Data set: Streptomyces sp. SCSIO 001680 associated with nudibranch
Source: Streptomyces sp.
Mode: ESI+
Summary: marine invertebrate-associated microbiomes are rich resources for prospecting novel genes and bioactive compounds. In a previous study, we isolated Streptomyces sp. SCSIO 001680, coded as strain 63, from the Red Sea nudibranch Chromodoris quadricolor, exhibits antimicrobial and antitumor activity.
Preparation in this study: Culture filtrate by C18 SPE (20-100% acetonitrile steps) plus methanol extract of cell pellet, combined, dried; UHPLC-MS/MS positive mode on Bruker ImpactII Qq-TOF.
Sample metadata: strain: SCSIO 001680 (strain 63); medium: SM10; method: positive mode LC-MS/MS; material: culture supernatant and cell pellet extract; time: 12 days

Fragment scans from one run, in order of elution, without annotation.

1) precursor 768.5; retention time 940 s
#1 mz 70.2 intensity 10.0
#2 mz 116.1 intensity 100.0
#3 mz 119.2 intensity 43.9
#4 mz 653.4 intensity 7.8
#5 mz 768.5 intensity 11.0

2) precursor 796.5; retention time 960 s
#1 mz 70.2 intensity 9.7
#2 mz 116.1 intensity 100.0
#3 mz 119.2 intensity 24.9
#4 mz 547.4 intensity 7.0
#5 mz 681.5 intensity 5.3
#6 mz 796.5 intensity 18.2

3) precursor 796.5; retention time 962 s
#1 mz 70.2 intensity 11.3
#2 mz 116.1 intensity 100.0
#3 mz 119.2 intensity 22.2
#4 mz 267.3 intensity 4.1
#5 mz 547.4 intensity 5.6
#6 mz 796.5 intensity 12.2

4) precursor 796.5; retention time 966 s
#1 mz 70.2 intensity 12.3
#2 mz 116.1 intensity 100.0
#3 mz 119.2 intensity 46.4
#4 mz 681.5 intensity 8.6
#5 mz 796.5 intensity 16.6

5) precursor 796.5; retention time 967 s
#1 mz 70.2 intensity 10.0
#2 mz 116.1 intensity 100.0
#3 mz 119.2 intensity 48.3
#4 mz 681.5 intensity 10.2
#5 mz 796.5 intensity 17.5

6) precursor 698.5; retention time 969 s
#1 mz 91.1 intensity 4.1
#2 mz 119.2 intensity 100.0
#3 mz 681.5 intensity 24.9
#4 mz 698.5 intensity 11.8

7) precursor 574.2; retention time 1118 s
#1 mz 203.1 intensity 16.3
#2 mz 232.1 intensity 100.0
#3 mz 365.1 intensity 52.1

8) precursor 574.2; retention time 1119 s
#1 mz 203.1 intensity 17.9
#2 mz 232.1 intensity 100.0
#3 mz 365.1 intensity 55.5

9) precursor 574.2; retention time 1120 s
#1 mz 185.1 intensity 8.4
#2 mz 203.1 intensity 17.3
#3 mz 232.1 intensity 100.0
#4 mz 365.1 intensity 54.8
